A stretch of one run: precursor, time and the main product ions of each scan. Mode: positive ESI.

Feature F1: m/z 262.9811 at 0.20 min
82.997|131;101.007|323;101.948|43;104.990|999;143.016|105;143.052|456;161.062|173;180.974|107;203.070|122;203.108|325
204.934|50;221.119|58

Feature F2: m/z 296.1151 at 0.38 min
96.921|912;98.918|329;104.109|139;112.894|125;114.891|876;116.891|999;136.938|148;140.067|222;149.023|246;154.879|151
156.874|114;166.007|176;180.098|707;214.834|247;236.144|116;236.882|265;236.990|222;238.879|458

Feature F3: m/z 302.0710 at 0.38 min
112.895|720;120.965|46;136.939|999;137.942|481;138.937|483;170.853|74;186.829|49;218.940|158;219.944|330;220.066|58
220.907|61;220.940|173;244.785|59;244.952|110

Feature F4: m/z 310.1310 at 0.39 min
96.923|48;112.896|878;114.893|999;136.940|200;138.938|84;170.853|81;210.872|40;212.870|280;228.811|43;234.915|41
236.045|49;236.914|51;252.855|106;310.133|93

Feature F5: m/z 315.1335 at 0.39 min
96.925|83;112.896|277;114.893|539;116.890|367;136.940|131;150.975|999;151.951|144;172.849|81;174.850|74;198.075|150
233.054|145;233.076|189;254.858|126;255.112|90;256.851|72;269.128|148;274.930|209;315.131|302

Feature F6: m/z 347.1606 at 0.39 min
112.895|144;114.892|266;116.889|56;136.939|132;166.949|999;182.961|47;208.011|42;218.940|73;248.779|93;248.952|83
249.032|92;249.046|63;264.923|166;265.024|107;265.058|69;270.825|152;272.824|77;315.128|60

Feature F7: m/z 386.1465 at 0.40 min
112.894|788;114.893|882;116.890|217;138.937|817;139.943|265;205.970|244;220.939|566;221.944|244;268.828|289;270.827|199
284.970|204;285.976|557;286.805|307;287.975|307;288.799|999;301.955|270;302.947|530;303.945|767

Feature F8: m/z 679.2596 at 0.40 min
136.939|486;138.937|343;218.942|632;220.940|257;234.914|343;236.913|340;292.874|320;300.944|544;302.946|402;316.919|593
318.917|875;480.923|252;482.924|598;498.899|391;579.908|308;580.899|999;581.898|460;679.269|282

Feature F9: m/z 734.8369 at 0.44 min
112.894|137;136.939|175;218.942|151;234.916|150;276.901|283;292.874|938;300.945|180;316.918|347;332.892|114;440.907|111
456.879|504;472.854|381;480.923|130;538.881|308;554.855|677;570.830|250;636.859|486;734.836|999

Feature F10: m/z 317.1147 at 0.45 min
136.940|999;218.942|392;234.917|168;317.114|50

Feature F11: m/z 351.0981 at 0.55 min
104.990|29;112.895|167;120.922|49;120.968|65;124.083|66;133.099|34;169.044|19;176.874|89;185.134|60;191.107|92
252.917|197;268.128|48;268.832|36;268.994|158;291.116|25;291.193|76;333.241|230;351.096|999

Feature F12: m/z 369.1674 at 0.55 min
105.070|121;112.896|34;116.063|21;119.049|41;120.966|14;122.970|39;133.065|44;136.944|8;144.928|15;160.905|33
185.097|26;233.077|10;286.965|11;287.158|70;351.208|24;351.249|36;369.166|999

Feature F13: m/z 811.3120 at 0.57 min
397.197|174;425.133|999;453.164|476;455.166|80;751.111|68;811.317|160

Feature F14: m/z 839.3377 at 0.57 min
425.133|259;453.165|999;839.335|162

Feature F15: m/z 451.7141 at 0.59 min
239.145|99;437.192|999

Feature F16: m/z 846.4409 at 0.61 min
119.085|119;281.137|58;415.210|999;432.237|539;846.440|272

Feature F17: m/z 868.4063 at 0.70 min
453.166|999;454.170|980

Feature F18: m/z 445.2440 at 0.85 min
59.062|277;88.074|21;100.113|15;119.087|50;133.064|23;148.121|26;271.198|15;325.201|28;363.155|17;363.244|17
367.197|58;385.199|68;391.265|18;400.206|31;410.331|25;428.217|19;437.187|41;445.247|999

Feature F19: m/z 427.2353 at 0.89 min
59.062|316;119.085|116;133.067|24;133.085|17;134.091|17;159.080|19;216.204|14;283.176|34;284.176|36;325.274|15
344.982|41;345.237|38;367.251|41;369.188|15;409.303|24;409.328|44;410.320|93;427.233|999

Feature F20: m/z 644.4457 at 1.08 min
230.247|999;331.188|44;365.133|72;366.140|81;415.260|57;584.256|58;644.449|309

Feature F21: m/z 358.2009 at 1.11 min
91.052|72;149.022|185;193.117|70;205.084|181;256.963|999;274.973|141;281.214|67;281.247|109;291.225|68;298.950|69
309.212|141;309.241|112;313.142|223;341.091|496;341.219|74;341.233|107;341.265|213;358.200|571

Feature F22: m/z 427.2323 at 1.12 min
59.063|485;88.113|49;89.116|49;119.082|75;123.080|58;133.064|95;139.114|41;159.113|65;262.981|105;293.242|59
307.133|45;329.122|165;344.983|48;345.237|96;367.157|50;385.181|51;395.151|34;427.236|999

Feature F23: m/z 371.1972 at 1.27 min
55.059|9;57.072|20;59.061|31;71.052|18;95.049|9;101.059|21;129.055|38;147.064|11;147.079|12;147.114|35
159.020|214;165.031|10;211.049|18;215.082|106;271.146|11;285.002|11;341.122|12;371.197|999

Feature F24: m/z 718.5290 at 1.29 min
104.110|14;133.085|37;133.098|16;177.109|19;184.072|22;221.134|14;265.163|23;272.259|12;287.258|16;544.342|242
547.332|139;582.300|79;658.302|36;701.499|92;718.533|999

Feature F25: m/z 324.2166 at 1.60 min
59.053|70;87.048|85;119.088|150;149.021|999;163.144|59;205.085|197;263.986|223;279.162|536;307.247|80

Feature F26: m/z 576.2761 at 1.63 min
104.107|98;146.980|35;435.166|64;459.245|612;477.214|98;517.283|39;518.319|878;576.276|999

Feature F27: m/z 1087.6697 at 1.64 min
459.246|57;518.319|197;533.258|19;534.295|14;592.335|98;599.439|14;1013.651|82;1037.598|17;1087.663|999

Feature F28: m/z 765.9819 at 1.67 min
459.247|235;518.319|999;519.322|149;765.982|198

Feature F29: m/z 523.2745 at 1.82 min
104.107|214;105.111|54;124.999|57;184.073|999;185.076|301;340.292|46;505.347|428

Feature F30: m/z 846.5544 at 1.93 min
463.218|221;485.262|116;544.337|671;566.318|84;846.559|999

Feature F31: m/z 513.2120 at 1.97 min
457.150|999;513.213|332

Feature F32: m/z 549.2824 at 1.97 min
59.062|108;104.107|234;105.110|66;119.084|78;184.073|97;437.191|179;489.238|166;490.239|999;531.361|51;532.275|282

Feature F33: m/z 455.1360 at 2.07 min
89.061|62;100.112|7;124.079|24;133.084|25;212.234|85;265.159|36;309.200|38;340.208|142;348.723|122;387.319|43
395.101|29;437.366|15;446.834|123;455.136|999

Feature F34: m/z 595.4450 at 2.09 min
71.070|9;86.096|143;184.072|9;389.300|20;453.179|22;479.130|38;524.364|47;532.344|24;535.202|56;535.285|16
536.289|86;539.192|24;577.489|33;595.443|999

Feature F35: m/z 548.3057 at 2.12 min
104.107|46;119.086|533;133.065|102;263.128|146;307.117|47;397.201|147;411.181|77;489.239|153;531.274|999;548.310|822

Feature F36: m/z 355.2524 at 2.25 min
295.194|999;313.204|349

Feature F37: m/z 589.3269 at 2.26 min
59.062|200;531.274|10;553.256|13;589.328|999

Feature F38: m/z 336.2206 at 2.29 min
295.194|999;313.205|363;331.210|44;336.219|74

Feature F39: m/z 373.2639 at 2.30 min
81.069|415;95.087|240;220.121|365;235.146|646;246.237|289;283.272|931;284.265|999;295.192|792;313.208|816;315.161|546
338.322|678;355.222|347;356.287|116

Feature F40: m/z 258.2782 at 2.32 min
57.073|7;58.065|89;58.072|37;98.976|112;129.053|11;157.018|37;171.147|51;173.127|39;241.147|114;258.277|999

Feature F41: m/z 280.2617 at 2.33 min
121.027|67;122.032|45;149.022|974;150.025|999;205.086|47;206.089|143

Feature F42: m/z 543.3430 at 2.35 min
104.105|114;240.099|54;329.204|26;329.211|21;330.211|35;341.305|64;447.221|40;459.218|57;484.247|19;487.168|49
501.194|49;506.300|53;506.334|20;506.360|59;507.358|33;513.810|124;541.604|62;543.343|999

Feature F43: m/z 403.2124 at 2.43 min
283.263|32;284.263|42;284.277|47;321.208|433;339.220|92;343.197|132;362.242|25;386.303|23;403.210|999

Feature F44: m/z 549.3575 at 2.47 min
104.107|40;146.981|36;341.305|68;344.313|16;487.279|132;489.283|143;490.287|318;532.276|23;546.410|29;549.360|999

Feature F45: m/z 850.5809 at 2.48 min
465.235|167;487.280|123;546.351|636;568.334|82;850.590|999

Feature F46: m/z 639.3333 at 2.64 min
337.024|44;338.027|44;394.090|53;395.092|47;471.124|42;526.183|132;527.186|271;582.246|242;583.249|999

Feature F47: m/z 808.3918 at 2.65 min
184.072|64;637.306|53;659.286|613;660.288|98;772.553|46;799.903|36;805.781|26;806.314|28;808.398|999

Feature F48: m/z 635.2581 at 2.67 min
133.086|86;435.223|310;525.170|341;553.254|642;581.236|239;593.236|484;618.425|740;633.260|999

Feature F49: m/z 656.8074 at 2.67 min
525.179|89;527.184|65;528.186|52;581.240|355;582.243|101;583.248|195;584.250|290;637.303|867;638.307|231;639.310|268
640.313|999;654.329|95;656.809|160

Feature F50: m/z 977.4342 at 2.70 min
659.285|999;660.289|210;977.434|738

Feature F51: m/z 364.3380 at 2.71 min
89.061|187;133.086|83;151.096|999;347.316|291;364.343|162

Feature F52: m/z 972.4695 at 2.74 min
581.243|115;637.305|999;638.308|170;654.332|324;655.335|61;972.482|222

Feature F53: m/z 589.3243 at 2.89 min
59.062|400;589.326|999

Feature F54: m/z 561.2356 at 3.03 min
104.109|16;146.979|11;356.321|28;396.919|7;414.301|15;479.207|16;501.113|8;501.244|28;501.279|12;502.294|128
502.323|12;525.904|33;526.904|8;527.897|12;543.920|21;561.238|999

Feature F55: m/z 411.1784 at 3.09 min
133.064|284;329.242|999;351.306|241;379.319|75;393.338|52;411.179|314

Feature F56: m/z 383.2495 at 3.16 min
323.225|999;341.235|363;383.250|314

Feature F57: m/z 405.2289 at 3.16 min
323.225|755;341.234|258;345.215|168;364.256|55;405.227|999

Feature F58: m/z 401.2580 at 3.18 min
59.063|64;117.072|67;165.070|80;175.110|55;311.295|73;312.297|999;323.224|330;341.094|683;341.240|306;383.243|162
383.277|203

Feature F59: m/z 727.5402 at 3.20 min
309.209|112;383.245|46;443.268|165;667.518|999;727.539|58

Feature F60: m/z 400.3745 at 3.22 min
300.164|38;311.293|840;341.269|40;354.329|41;365.307|41;382.261|59;400.377|999

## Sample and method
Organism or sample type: Ovis aries
Study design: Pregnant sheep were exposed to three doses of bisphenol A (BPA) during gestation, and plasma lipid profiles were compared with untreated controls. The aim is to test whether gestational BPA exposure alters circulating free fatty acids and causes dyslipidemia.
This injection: material: plasma; dose: medium; treatment: gestational BPA
Study: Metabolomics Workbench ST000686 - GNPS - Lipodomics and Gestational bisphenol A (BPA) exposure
